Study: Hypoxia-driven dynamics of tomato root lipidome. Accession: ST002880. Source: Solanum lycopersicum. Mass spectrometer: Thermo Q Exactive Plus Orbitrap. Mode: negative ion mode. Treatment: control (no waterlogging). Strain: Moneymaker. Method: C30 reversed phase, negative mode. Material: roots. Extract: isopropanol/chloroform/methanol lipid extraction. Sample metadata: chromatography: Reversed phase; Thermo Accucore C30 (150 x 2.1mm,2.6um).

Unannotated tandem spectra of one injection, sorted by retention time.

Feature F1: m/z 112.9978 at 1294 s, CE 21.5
BEGIN PEAKS
59.049 1%
68.994 100%
END PEAKS

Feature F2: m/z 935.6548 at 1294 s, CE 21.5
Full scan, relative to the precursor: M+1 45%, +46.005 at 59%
BEGIN PEAKS
103.965 5%
147.056 2%
163.032 20%
281.251 3%
287.122 20%
291.805 2%
323.272 1%
333.128 5%
389.155 4%
501.759 2%
643.416 2%
644.930 2%
671.409 37%
770.745 2%
876.402 2%
907.654 3%
935.656 100%
END PEAKS

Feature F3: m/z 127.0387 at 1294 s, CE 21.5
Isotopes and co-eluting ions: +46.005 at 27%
BEGIN PEAKS
54.016 37%
73.009 47%
75.106 33%
83.049 100%
127.039 77%
END PEAKS

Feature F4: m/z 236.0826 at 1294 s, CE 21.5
BEGIN PEAKS
54.017 12%
91.930 26%
103.919 37%
174.009 49%
176.024 100%
178.040 97%
196.773 11%
203.940 17%
236.085 15%
END PEAKS

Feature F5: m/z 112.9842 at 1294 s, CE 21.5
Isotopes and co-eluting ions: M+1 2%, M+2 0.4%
BEGIN PEAKS
59.049 1%
68.994 100%
71.035 1%
112.984 10%
END PEAKS

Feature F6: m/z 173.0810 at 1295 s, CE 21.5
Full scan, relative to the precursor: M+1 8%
BEGIN PEAKS
59.012 5%
99.924 4%
111.080 49%
115.919 3%
116.927 4%
127.112 3%
129.091 6%
135.847 2%
173.081 100%
END PEAKS

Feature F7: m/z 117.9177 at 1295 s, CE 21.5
BEGIN PEAKS
99.924 100%
100.924 19%
101.923 4%
117.918 36%
END PEAKS

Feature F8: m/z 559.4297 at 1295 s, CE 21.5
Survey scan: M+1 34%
BEGIN PEAKS
57.003 2%
112.986 1%
136.048 1%
179.028 22%
195.022 3%
499.556 2%
536.477 2%
559.430 100%
END PEAKS

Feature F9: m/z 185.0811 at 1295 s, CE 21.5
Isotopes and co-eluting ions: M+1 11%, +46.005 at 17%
BEGIN PEAKS
74.945 5%
78.046 5%
113.096 5%
123.080 13%
125.096 22%
140.899 45%
141.091 100%
156.894 86%
167.070 7%
181.151 6%
185.081 69%
END PEAKS

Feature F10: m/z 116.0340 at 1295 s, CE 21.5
BEGIN PEAKS
71.004 7%
73.028 4%
99.924 100%
END PEAKS

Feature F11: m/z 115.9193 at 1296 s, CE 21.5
BEGIN PEAKS
99.924 13%
115.919 100%
END PEAKS

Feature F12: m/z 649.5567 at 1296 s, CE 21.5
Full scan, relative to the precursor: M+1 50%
BEGIN PEAKS
87.925 1%
137.148 1%
149.022 1%
266.770 1%
287.255 1%
389.398 1%
649.557 100%
END PEAKS
